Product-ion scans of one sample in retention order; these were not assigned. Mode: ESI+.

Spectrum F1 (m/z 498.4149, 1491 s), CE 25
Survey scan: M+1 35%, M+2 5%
peak 475.399 / 999
peak 171.014 / 665
peak 476.401 / 323
peak 239.113 / 239
peak 153.003 / 204
peak 391.305 / 164
peak 457.389 / 141
peak 221.102 / 125
peak 155.019 / 119
peak 223.118 / 76
peak 458.392 / 49
peak 172.014 / 40
peak 392.308 / 39
peak 407.300 / 36
peak 194.030 / 35
peak 137.009 / 27
peak 389.290 / 24
peak 240.114 / 22
peak 298.274 / 19
peak 270.243 / 16
peak 262.129 / 15
peak 498.415 / 12
peak 222.104 / 12
peak 414.322 / 11

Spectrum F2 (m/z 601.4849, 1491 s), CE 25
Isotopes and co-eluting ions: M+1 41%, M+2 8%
peak 601.485 / 999
peak 229.001 / 379
peak 213.007 / 123
peak 214.986 / 117
peak 281.106 / 73
peak 197.012 / 68
peak 267.090 / 64
peak 283.085 / 45
peak 198.991 / 38
peak 230.002 / 35
peak 297.101 / 35
peak 247.012 / 35
peak 230.980 / 33
peak 299.079 / 32
peak 232.996 / 23
peak 435.278 / 21
peak 202.078 / 19
peak 210.991 / 17
peak 282.107 / 15
peak 252.017 / 13
peak 133.086 / 13
peak 449.294 / 11
peak 215.986 / 10
peak 351.185 / 9
peak 217.002 / 9
peak 248.991 / 9
peak 284.087 / 8
peak 436.279 / 8
peak 231.017 / 8
peak 301.999 / 8
peak 230.208 / 7
peak 268.091 / 7
peak 451.275 / 7
peak 298.101 / 7
peak 198.012 / 7
peak 150.927 / 7

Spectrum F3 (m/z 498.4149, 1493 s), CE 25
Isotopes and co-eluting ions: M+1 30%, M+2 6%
peak 171.014 / 999
peak 153.003 / 298
peak 239.113 / 205
peak 155.019 / 185
peak 172.014 / 160
peak 221.102 / 113
peak 475.400 / 95
peak 476.402 / 94
peak 173.011 / 76
peak 391.306 / 76
peak 223.118 / 60
peak 392.308 / 56
peak 240.114 / 54
peak 137.008 / 50
peak 194.030 / 49
peak 154.003 / 42
peak 156.019 / 28
peak 222.104 / 28
peak 477.401 / 25
peak 457.390 / 20
peak 407.301 / 18
peak 157.016 / 17
peak 270.243 / 16
peak 241.110 / 15
peak 224.119 / 15
peak 178.035 / 13
peak 262.129 / 13
peak 223.099 / 13
peak 389.290 / 12
peak 298.274 / 12
peak 408.303 / 12
peak 393.307 / 12
peak 458.391 / 11
peak 173.018 / 10

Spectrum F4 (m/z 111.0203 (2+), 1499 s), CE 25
peak 97.010 / 999
peak 108.517 / 829
peak 69.045 / 715
peak 111.020 / 566
peak 99.512 / 470
peak 115.964 / 405
peak 98.512 / 386
peak 133.975 / 297
peak 88.503 / 236
peak 106.015 / 223
peak 100.011 / 214
peak 113.964 / 210
peak 131.974 / 206
peak 87.004 / 189
peak 116.972 / 163
peak 173.546 / 158
peak 96.009 / 149
peak 202.078 / 148
peak 156.991 / 147
peak 131.534 / 139
peak 88.004 / 113
peak 120.025 / 92
peak 154.990 / 89
peak 202.014 / 78
peak 138.980 / 75
peak 83.049 / 69
peak 55.054 / 66
peak 139.987 / 65
peak 75.636 / 50
peak 112.973 / 48
peak 99.202 / 47
peak 93.693 / 46
peak 55.869 / 45
peak 54.578 / 44
peak 99.014 / 44
peak 170.112 / 43

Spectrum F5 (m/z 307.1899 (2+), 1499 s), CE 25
peak 171.014 / 999
peak 202.078 / 796
peak 239.113 / 488
peak 173.545 / 353
peak 155.019 / 267
peak 289.202 / 266
peak 242.590 / 261
peak 153.003 / 250
peak 448.438 / 248
peak 213.874 / 238
peak 223.119 / 236
peak 198.165 / 235
peak 169.315 / 234
peak 599.347 / 216
peak 264.727 / 216
peak 145.650 / 212
peak 190.484 / 210
peak 279.019 / 208
peak 184.652 / 206
peak 247.914 / 204
peak 99.277 / 195

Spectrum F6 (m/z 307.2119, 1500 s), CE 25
peak 171.014 / 999
peak 202.078 / 627
peak 153.003 / 373
peak 239.113 / 366
peak 307.212 / 308
peak 221.102 / 290
peak 150.937 / 244
peak 289.202 / 241
peak 150.931 / 240
peak 67.101 / 198
peak 174.940 / 195
peak 58.903 / 176
peak 150.151 / 163

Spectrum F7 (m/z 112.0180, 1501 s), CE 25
peak 97.010 / 999
peak 98.007 / 646
peak 100.011 / 285
peak 107.013 / 246
peak 106.015 / 196
peak 112.018 / 167
peak 55.054 / 116
peak 59.037 / 116
peak 89.002 / 115
peak 88.004 / 115
peak 109.019 / 110

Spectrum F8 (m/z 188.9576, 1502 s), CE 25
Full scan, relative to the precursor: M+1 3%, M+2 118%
peak 106.904 / 999
peak 147.931 / 494
peak 165.942 / 85
peak 188.957 / 17
peak 150.921 / 13
peak 168.213 / 12
peak 51.983 / 12
peak 73.100 / 11
peak 54.949 / 11
peak 150.932 / 10

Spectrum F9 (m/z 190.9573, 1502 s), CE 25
peak 108.904 / 999
peak 149.931 / 529
peak 167.941 / 117
peak 149.023 / 117
peak 59.049 / 73
peak 190.957 / 65
peak 167.055 / 39
peak 169.034 / 25
peak 121.029 / 17
peak 106.905 / 16
peak 71.996 / 15
peak 116.037 / 15
peak 86.050 / 14
peak 57.070 / 14
peak 114.044 / 14
peak 83.869 / 13
peak 80.032 / 12
peak 51.069 / 11

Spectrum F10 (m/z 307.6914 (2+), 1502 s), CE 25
peak 171.014 / 999
peak 202.078 / 744
peak 239.113 / 613
peak 150.936 / 442
peak 163.039 / 260
peak 173.542 / 246
peak 93.289 / 238
peak 150.929 / 235
peak 150.922 / 233
peak 341.652 / 221
peak 102.603 / 218
peak 199.966 / 215
peak 540.803 / 210
peak 131.042 / 210
peak 252.411 / 209
peak 148.237 / 209
peak 442.623 / 208
peak 173.550 / 198
peak 76.846 / 196
peak 141.786 / 192

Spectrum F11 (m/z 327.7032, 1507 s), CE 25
peak 98.984 / 999
peak 174.992 / 343
peak 95.016 / 169
peak 251.000 / 102
peak 202.078 / 91
peak 283.175 / 69
peak 89.060 / 46
peak 295.684 / 40
peak 287.178 / 39
peak 133.086 / 38
peak 150.936 / 37
peak 279.039 / 36
peak 265.163 / 35
peak 71.086 / 35
peak 266.165 / 31
peak 248.989 / 29
peak 274.170 / 27
peak 279.265 / 27
peak 284.172 / 27

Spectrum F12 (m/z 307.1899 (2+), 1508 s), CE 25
peak 171.014 / 999
peak 239.113 / 620
peak 202.078 / 581
peak 173.546 / 266
peak 276.342 / 210
peak 82.049 / 210
peak 204.652 / 202
peak 261.697 / 196
peak 76.506 / 191
peak 366.761 / 190
peak 262.130 / 189
peak 274.651 / 189
peak 139.944 / 186
peak 327.897 / 184
peak 101.448 / 180
peak 259.146 / 173
peak 79.788 / 171
peak 163.255 / 171
peak 136.555 / 171

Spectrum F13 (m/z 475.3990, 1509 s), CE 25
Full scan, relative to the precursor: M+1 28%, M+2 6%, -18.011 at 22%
peak 171.014 / 999
peak 239.113 / 332
peak 475.400 / 300
peak 194.030 / 219
peak 155.019 / 175
peak 391.306 / 114
peak 262.129 / 84
peak 223.118 / 71
peak 172.014 / 61
peak 407.301 / 46
peak 178.035 / 44
peak 240.114 / 39
peak 153.003 / 37
peak 392.308 / 30
peak 414.322 / 24
peak 246.134 / 23
peak 434.300 / 16
peak 202.078 / 14
peak 263.129 / 13
peak 221.102 / 12
peak 457.390 / 12
peak 212.040 / 12
peak 195.029 / 10

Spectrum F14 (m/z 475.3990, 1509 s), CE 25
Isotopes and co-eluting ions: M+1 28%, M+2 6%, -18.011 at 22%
peak 171.014 / 999
peak 475.400 / 853
peak 153.003 / 272
peak 239.113 / 269
peak 155.019 / 181
peak 172.014 / 170
peak 391.306 / 158
peak 458.392 / 145
peak 457.389 / 133
peak 221.102 / 131
peak 392.308 / 111
peak 173.011 / 85
peak 223.118 / 84
peak 240.114 / 76
peak 194.030 / 58
peak 154.003 / 51
peak 137.009 / 47
peak 459.389 / 40
peak 156.019 / 35
peak 241.111 / 34
peak 222.104 / 34
peak 155.000 / 33
peak 202.078 / 28
peak 393.305 / 26
peak 407.300 / 26
peak 224.119 / 23
peak 262.129 / 21
peak 408.302 / 21
peak 390.293 / 20
peak 389.291 / 19
peak 459.280 / 18
peak 133.086 / 15
peak 414.321 / 15
peak 150.937 / 13
peak 178.035 / 13
peak 435.298 / 13

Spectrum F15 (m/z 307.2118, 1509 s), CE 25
peak 171.014 / 999
peak 307.212 / 702
peak 239.113 / 636
peak 202.078 / 404
peak 194.030 / 266
peak 239.241 / 178
peak 155.019 / 170
peak 141.947 / 165
peak 111.034 / 163
peak 262.129 / 162
peak 275.868 / 160
peak 251.094 / 157
peak 192.200 / 157
peak 181.043 / 153
peak 239.296 / 148
peak 64.023 / 147
peak 181.788 / 147
peak 129.831 / 146
peak 135.985 / 139

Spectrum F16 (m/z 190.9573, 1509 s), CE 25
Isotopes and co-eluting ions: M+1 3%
peak 108.904 / 999
peak 149.931 / 527
peak 149.023 / 134
peak 167.941 / 95
peak 59.049 / 62
peak 167.056 / 48
peak 169.034 / 27
peak 149.044 / 24
peak 106.905 / 23
peak 57.070 / 18
peak 151.024 / 18
peak 150.027 / 17
peak 79.020 / 13
peak 161.885 / 11

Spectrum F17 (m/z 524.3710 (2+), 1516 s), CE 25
peak 524.371 / 999
peak 184.073 / 319
peak 104.107 / 137
peak 506.361 / 82
peak 202.078 / 58
peak 507.369 / 33
peak 675.676 / 24
peak 351.677 / 22
peak 261.080 / 21
peak 484.248 / 20
peak 391.117 / 19
peak 173.542 / 19
peak 286.698 / 19
peak 173.549 / 18
peak 208.259 / 18
peak 269.524 / 18
peak 149.967 / 17
peak 160.847 / 16
peak 152.452 / 16
peak 136.516 / 15
peak 115.508 / 14
peak 146.544 / 14
peak 161.121 / 14
peak 102.009 / 11

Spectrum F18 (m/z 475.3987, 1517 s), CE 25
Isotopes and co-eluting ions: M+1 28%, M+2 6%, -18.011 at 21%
peak 171.014 / 999
peak 475.399 / 709
peak 239.113 / 282
peak 194.030 / 194
peak 172.014 / 166
peak 155.019 / 161
peak 391.306 / 116
peak 240.114 / 100
peak 392.308 / 96
peak 262.129 / 87
peak 173.011 / 79
peak 223.118 / 52
peak 178.035 / 48
peak 153.003 / 38
peak 195.030 / 36
peak 241.110 / 32
peak 407.300 / 29
peak 458.393 / 29
peak 408.303 / 27
peak 246.134 / 25
peak 263.130 / 25
peak 457.390 / 24
peak 415.323 / 23
peak 156.019 / 22
peak 414.321 / 20
peak 393.305 / 17
peak 459.279 / 17
peak 224.119 / 16
peak 196.027 / 16
peak 434.299 / 15
peak 202.078 / 14
peak 133.086 / 13
peak 89.060 / 12
peak 435.299 / 11
peak 157.016 / 11
peak 264.126 / 11

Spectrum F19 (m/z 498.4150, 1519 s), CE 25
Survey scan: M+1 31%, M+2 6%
peak 475.399 / 999
peak 171.014 / 795
peak 476.401 / 336
peak 239.113 / 303
peak 153.003 / 233
peak 391.305 / 224
peak 457.389 / 159
peak 221.102 / 156
peak 155.019 / 131
peak 223.118 / 94
peak 172.014 / 52
peak 458.391 / 50
peak 392.308 / 47
peak 407.300 / 45
peak 194.030 / 44
peak 389.290 / 33
peak 270.243 / 32
peak 298.274 / 32
peak 137.009 / 31
peak 240.114 / 30
peak 262.129 / 19
peak 222.104 / 16
peak 498.415 / 15
peak 246.134 / 14
peak 414.321 / 13
peak 178.035 / 13
peak 154.003 / 12
peak 408.302 / 11

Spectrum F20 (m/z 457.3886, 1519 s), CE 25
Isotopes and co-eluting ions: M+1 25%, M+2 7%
peak 417.286 / 999
peak 202.078 / 975
peak 418.286 / 823
peak 441.322 / 678
peak 88.076 / 594
peak 133.086 / 582
peak 171.014 / 524
peak 417.786 / 362
peak 234.116 / 338
peak 134.909 / 330
peak 129.055 / 329
peak 121.065 / 298
peak 262.157 / 298
peak 236.193 / 293
peak 116.002 / 288
peak 133.870 / 288
peak 89.105 / 287
peak 315.179 / 282

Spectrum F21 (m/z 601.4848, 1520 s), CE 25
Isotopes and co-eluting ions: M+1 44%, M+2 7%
peak 601.486 / 999
peak 229.001 / 249
peak 213.007 / 92
peak 247.012 / 81
peak 281.106 / 73
peak 214.986 / 71
peak 252.017 / 64
peak 267.090 / 60
peak 232.996 / 51
peak 197.012 / 49
peak 297.101 / 41
peak 283.085 / 40
peak 230.002 / 30
peak 198.991 / 30
peak 299.079 / 24
peak 238.002 / 24
peak 202.078 / 21
peak 435.278 / 21
peak 133.086 / 18
peak 236.023 / 18
peak 230.981 / 16
peak 449.294 / 15
peak 248.992 / 12
peak 351.184 / 12
peak 285.241 / 12
peak 282.106 / 11
peak 89.060 / 11
peak 306.101 / 11
peak 451.273 / 10
peak 322.095 / 10
peak 253.017 / 9
peak 579.613 / 9
peak 519.371 / 8
peak 198.012 / 8
peak 320.116 / 8
peak 412.189 / 8

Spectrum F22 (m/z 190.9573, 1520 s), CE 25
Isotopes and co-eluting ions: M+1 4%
peak 108.904 / 999
peak 149.931 / 470
peak 149.023 / 109
peak 167.941 / 81
peak 190.957 / 75
peak 59.049 / 46
peak 167.055 / 36
peak 169.035 / 36
peak 106.905 / 24
peak 150.026 / 19
peak 66.083 / 12
peak 179.802 / 11

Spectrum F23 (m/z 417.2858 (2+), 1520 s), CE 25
peak 202.078 / 999
peak 150.932 / 539
peak 150.939 / 496
peak 169.034 / 486
peak 173.547 / 423
peak 377.326 / 405
peak 150.952 / 352
peak 397.205 / 345
peak 286.205 / 338
peak 203.211 / 312
peak 150.918 / 301
peak 150.912 / 291
peak 165.587 / 253
peak 168.564 / 241
peak 124.885 / 211
peak 106.908 / 203
peak 107.846 / 190
peak 96.371 / 174
peak 101.772 / 172
peak 106.961 / 169
peak 89.255 / 156

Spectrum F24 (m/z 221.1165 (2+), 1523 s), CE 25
peak 173.548 / 999
peak 202.078 / 791
peak 209.829 / 262
peak 162.325 / 242
peak 267.807 / 222
peak 93.700 / 220
peak 73.682 / 216
peak 300.716 / 202
peak 74.074 / 198
peak 328.746 / 193
peak 74.700 / 191

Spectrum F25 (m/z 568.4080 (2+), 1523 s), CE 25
peak 331.213 / 999
peak 331.715 / 356
peak 226.114 / 310
peak 332.212 / 308
peak 451.220 / 132
peak 241.022 / 113
peak 377.183 / 85
peak 211.206 / 74
peak 330.213 / 65
peak 202.078 / 59
peak 227.112 / 58
peak 433.208 / 52
peak 226.615 / 52
peak 243.018 / 41
peak 285.243 / 38
peak 330.714 / 32
peak 173.548 / 30
peak 545.423 / 28
peak 150.937 / 27
peak 109.101 / 26
peak 452.224 / 26
peak 435.206 / 26
peak 177.112 / 23
peak 354.946 / 21
peak 540.279 / 21
peak 511.572 / 21
peak 761.573 / 20
peak 976.017 / 20
peak 225.116 / 20
peak 319.821 / 20
peak 936.539 / 19
peak 123.117 / 19
peak 154.602 / 19
peak 415.086 / 18
peak 246.628 / 17
peak 287.144 / 17

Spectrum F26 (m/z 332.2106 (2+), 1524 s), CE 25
peak 308.214 / 999
peak 309.211 / 939
peak 171.014 / 793
peak 173.010 / 705
peak 241.022 / 598
peak 172.013 / 589
peak 202.078 / 562
peak 241.110 / 556
peak 240.114 / 499
peak 173.547 / 466
peak 98.984 / 426
peak 332.211 / 424
peak 225.115 / 408
peak 433.208 / 382
peak 226.614 / 358
peak 377.185 / 354
peak 95.086 / 348
peak 211.206 / 345
peak 227.111 / 329
peak 243.017 / 303
peak 239.113 / 300
peak 247.625 / 273
peak 316.186 / 250
peak 196.026 / 236
peak 308.105 / 229
peak 346.044 / 228
peak 83.492 / 221
peak 81.767 / 219
peak 121.440 / 213
peak 81.070 / 209
peak 100.738 / 200
peak 85.645 / 197
peak 85.961 / 193
peak 84.512 / 177

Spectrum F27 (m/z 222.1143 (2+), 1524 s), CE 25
peak 225.043 / 999
peak 202.078 / 354
peak 173.546 / 185
peak 198.978 / 174
peak 227.023 / 145
peak 96.773 / 140
peak 425.567 / 138
peak 90.400 / 133
peak 178.358 / 129
peak 226.520 / 129
peak 177.127 / 123
peak 66.947 / 115
peak 196.984 / 113
peak 378.274 / 112
peak 303.473 / 110
peak 69.037 / 110
peak 335.839 / 108
peak 100.992 / 108
peak 314.741 / 108
peak 408.550 / 106
peak 160.234 / 103
peak 186.725 / 101
peak 120.734 / 100
peak 68.724 / 99

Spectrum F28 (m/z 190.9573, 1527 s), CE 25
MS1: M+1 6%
peak 108.904 / 999
peak 149.931 / 549
peak 149.023 / 145
peak 167.941 / 100
peak 59.049 / 59
peak 167.055 / 39
peak 106.905 / 35
peak 169.035 / 28
peak 150.934 / 22
peak 121.028 / 21
peak 190.958 / 18
peak 134.071 / 18
peak 150.027 / 15
peak 150.928 / 14
peak 150.901 / 14
peak 165.204 / 12

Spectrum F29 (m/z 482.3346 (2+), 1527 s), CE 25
peak 331.214 / 999
peak 331.715 / 313
peak 332.212 / 305
peak 241.022 / 194
peak 173.544 / 175
peak 226.114 / 169
peak 202.078 / 137
peak 246.627 / 122
peak 377.183 / 108
peak 211.206 / 104
peak 227.112 / 91
peak 227.201 / 87
peak 351.726 / 85
peak 341.305 / 65
peak 451.222 / 64
peak 815.646 / 59
peak 589.725 / 56
peak 480.177 / 56
peak 551.743 / 51
peak 247.625 / 51
peak 330.215 / 51
peak 207.650 / 51
peak 243.018 / 50
peak 605.622 / 50
peak 625.724 / 48
peak 224.571 / 46
peak 262.378 / 44
peak 226.615 / 43
peak 151.946 / 43
peak 197.076 / 43
peak 107.567 / 37
peak 109.101 / 36
peak 151.168 / 35
peak 128.697 / 35
peak 129.157 / 34
peak 171.836 / 33

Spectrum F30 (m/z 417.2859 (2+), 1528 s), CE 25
peak 202.078 / 999
peak 167.055 / 475
peak 327.272 / 451
peak 377.323 / 449
peak 824.700 / 402
peak 150.938 / 396
peak 672.823 / 395
peak 173.543 / 381
peak 150.932 / 381
peak 169.035 / 380
peak 133.086 / 378
peak 191.088 / 366
peak 411.801 / 358
peak 263.793 / 334
peak 197.292 / 329
peak 150.914 / 317
peak 156.821 / 315
peak 161.510 / 310
peak 179.693 / 301
peak 187.447 / 279
peak 138.846 / 277
peak 105.602 / 233
peak 107.356 / 222
peak 114.399 / 212
peak 103.691 / 195
peak 96.651 / 193
peak 101.998 / 184
peak 97.176 / 180

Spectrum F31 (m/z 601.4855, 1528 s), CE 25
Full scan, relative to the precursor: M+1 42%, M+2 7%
peak 601.486 / 999
peak 229.001 / 202
peak 213.007 / 64
peak 214.986 / 58
peak 247.012 / 58
peak 252.017 / 54
peak 281.106 / 50
peak 197.012 / 42
peak 267.090 / 39
peak 232.996 / 33
peak 297.100 / 27
peak 283.085 / 27
peak 230.001 / 21
peak 299.081 / 20
peak 198.991 / 19
peak 238.002 / 17
peak 236.023 / 15
peak 202.078 / 14
peak 435.277 / 13
peak 317.090 / 12
peak 248.991 / 12
peak 222.006 / 10
peak 230.981 / 9
peak 133.086 / 8
peak 306.101 / 8
peak 451.272 / 8
peak 214.006 / 8
peak 248.012 / 7
peak 365.243 / 7
peak 89.060 / 6
peak 380.828 / 6
peak 322.095 / 6
peak 92.090 / 5
peak 313.125 / 5

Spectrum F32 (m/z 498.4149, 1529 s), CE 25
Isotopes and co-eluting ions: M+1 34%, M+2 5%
peak 171.014 / 999
peak 153.003 / 298
peak 239.113 / 286
peak 155.019 / 182
peak 221.102 / 170
peak 172.014 / 157
peak 475.399 / 140
peak 476.402 / 140
peak 391.306 / 134
peak 392.308 / 96
peak 223.118 / 92
peak 240.114 / 77
peak 173.011 / 71
peak 137.009 / 46
peak 222.104 / 43
peak 154.003 / 42
peak 194.030 / 42
peak 477.401 / 38
peak 407.301 / 34
peak 298.274 / 28
peak 270.243 / 28
peak 156.019 / 28
peak 389.290 / 26
peak 224.119 / 24
peak 241.110 / 24
peak 155.000 / 23
peak 458.391 / 21
peak 457.389 / 20
peak 393.306 / 19
peak 408.303 / 19
peak 157.016 / 18
peak 262.129 / 18
peak 223.099 / 16
peak 390.292 / 16
peak 299.277 / 14
peak 178.035 / 13

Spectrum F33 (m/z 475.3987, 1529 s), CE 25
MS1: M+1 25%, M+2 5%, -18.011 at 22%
peak 475.400 / 999
peak 171.014 / 674
peak 239.113 / 275
peak 194.030 / 151
peak 391.306 / 132
peak 155.019 / 95
peak 262.129 / 64
peak 223.118 / 48
peak 407.301 / 45
peak 172.014 / 38
peak 457.390 / 37
peak 240.114 / 27
peak 392.309 / 27
peak 178.035 / 25
peak 153.003 / 24
peak 414.322 / 24
peak 434.300 / 23
peak 246.134 / 22
peak 433.299 / 14
peak 458.393 / 13
peak 195.030 / 13
peak 408.302 / 12
peak 202.078 / 11
peak 263.132 / 10
peak 212.040 / 8
peak 173.018 / 8
peak 435.299 / 7

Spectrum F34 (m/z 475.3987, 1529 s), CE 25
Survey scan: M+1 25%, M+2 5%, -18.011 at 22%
peak 171.014 / 999
peak 475.399 / 614
peak 153.003 / 299
peak 239.113 / 254
peak 155.019 / 180
peak 172.014 / 161
peak 221.102 / 152
peak 391.306 / 137
peak 392.308 / 105
peak 458.391 / 102
peak 240.114 / 99
peak 223.118 / 89
peak 457.389 / 77
peak 173.011 / 76
peak 154.003 / 51
peak 194.030 / 47
peak 137.008 / 41
peak 222.103 / 32
peak 459.389 / 32
peak 155.000 / 30
peak 408.303 / 25
peak 407.301 / 24
peak 156.018 / 23
peak 241.110 / 23
peak 202.078 / 23
peak 224.119 / 23
peak 184.951 / 21
peak 389.291 / 20
peak 390.293 / 20
peak 133.086 / 18
peak 393.307 / 17
peak 157.016 / 17
peak 262.128 / 17
peak 435.298 / 16
peak 223.099 / 14
peak 246.134 / 14

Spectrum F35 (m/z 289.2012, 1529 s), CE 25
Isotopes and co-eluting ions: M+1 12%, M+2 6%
peak 202.078 / 999
peak 227.201 / 812
peak 260.791 / 338
peak 195.073 / 326
peak 132.880 / 324
peak 60.958 / 315
peak 143.909 / 313
peak 64.049 / 291

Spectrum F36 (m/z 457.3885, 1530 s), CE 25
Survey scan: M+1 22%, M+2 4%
peak 441.323 / 999
peak 202.078 / 906
peak 315.181 / 648
peak 171.014 / 634
peak 133.086 / 553
peak 88.076 / 452
peak 89.060 / 433
peak 418.285 / 333
peak 417.287 / 329
peak 438.805 / 309
peak 254.049 / 276
peak 356.246 / 262
peak 357.771 / 262

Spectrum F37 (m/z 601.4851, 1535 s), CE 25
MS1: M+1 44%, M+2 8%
peak 601.486 / 999
peak 229.001 / 300
peak 213.007 / 112
peak 247.012 / 94
peak 214.986 / 88
peak 252.018 / 73
peak 281.106 / 63
peak 267.090 / 56
peak 197.012 / 55
peak 232.996 / 45
peak 283.085 / 36
peak 198.991 / 33
peak 299.080 / 33
peak 297.101 / 32
peak 230.002 / 29
peak 238.002 / 29
peak 236.022 / 24
peak 248.991 / 21
peak 202.078 / 20
peak 230.981 / 15
peak 435.276 / 15
peak 214.006 / 11
peak 306.102 / 10
peak 231.017 / 10
peak 253.996 / 10
peak 253.017 / 10
peak 449.293 / 9
peak 222.007 / 9
peak 217.001 / 9
peak 268.091 / 8
peak 322.095 / 8
peak 317.090 / 8
peak 320.118 / 7
peak 351.184 / 7
peak 282.109 / 7
peak 89.060 / 7

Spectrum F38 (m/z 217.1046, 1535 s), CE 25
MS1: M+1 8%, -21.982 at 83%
peak 217.105 / 999
peak 202.078 / 76
peak 151.941 / 46
peak 125.867 / 26
peak 78.943 / 26
peak 173.911 / 25
peak 153.937 / 22
peak 190.042 / 22

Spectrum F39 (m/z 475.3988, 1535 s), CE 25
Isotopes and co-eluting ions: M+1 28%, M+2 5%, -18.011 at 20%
peak 171.014 / 999
peak 475.399 / 845
peak 239.113 / 306
peak 194.030 / 247
peak 155.019 / 154
peak 391.306 / 120
peak 262.129 / 80
peak 223.118 / 63
peak 172.014 / 57
peak 178.035 / 55
peak 407.301 / 50
peak 153.003 / 40
peak 457.389 / 35
peak 240.114 / 33
peak 392.308 / 32
peak 414.321 / 27
peak 246.134 / 22
peak 434.299 / 16
peak 195.030 / 14
peak 433.298 / 12
peak 221.102 / 12
peak 202.078 / 12
peak 435.299 / 12
peak 212.041 / 11
peak 408.303 / 11

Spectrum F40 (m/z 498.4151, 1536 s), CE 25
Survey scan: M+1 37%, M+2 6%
peak 475.399 / 999
peak 171.014 / 968
peak 476.402 / 318
peak 239.113 / 293
peak 153.003 / 282
peak 391.306 / 198
peak 155.019 / 169
peak 221.102 / 151
peak 457.389 / 150
peak 223.118 / 94
peak 172.014 / 55
peak 194.030 / 51
peak 458.392 / 47
peak 392.308 / 46
peak 407.300 / 43
peak 137.008 / 40
peak 298.274 / 31
peak 270.243 / 27
peak 240.114 / 27
peak 389.290 / 27
peak 262.129 / 19
peak 222.104 / 15
peak 498.415 / 15
peak 154.003 / 14
peak 178.035 / 14
peak 414.322 / 13
peak 246.134 / 13
peak 156.019 / 10

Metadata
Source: Homo sapiens
Mass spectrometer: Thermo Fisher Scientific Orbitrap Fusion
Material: breast milk
Clinical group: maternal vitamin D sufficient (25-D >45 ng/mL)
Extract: methanol
Sample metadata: chromatography: Reversed phase; Phenomenex Luna C18 (100 mm x 1 mm, 3-micron, 100 angstrom Pore); vitamin d status: High; sample source: Maternal Breast Milk MS Ionization
Title: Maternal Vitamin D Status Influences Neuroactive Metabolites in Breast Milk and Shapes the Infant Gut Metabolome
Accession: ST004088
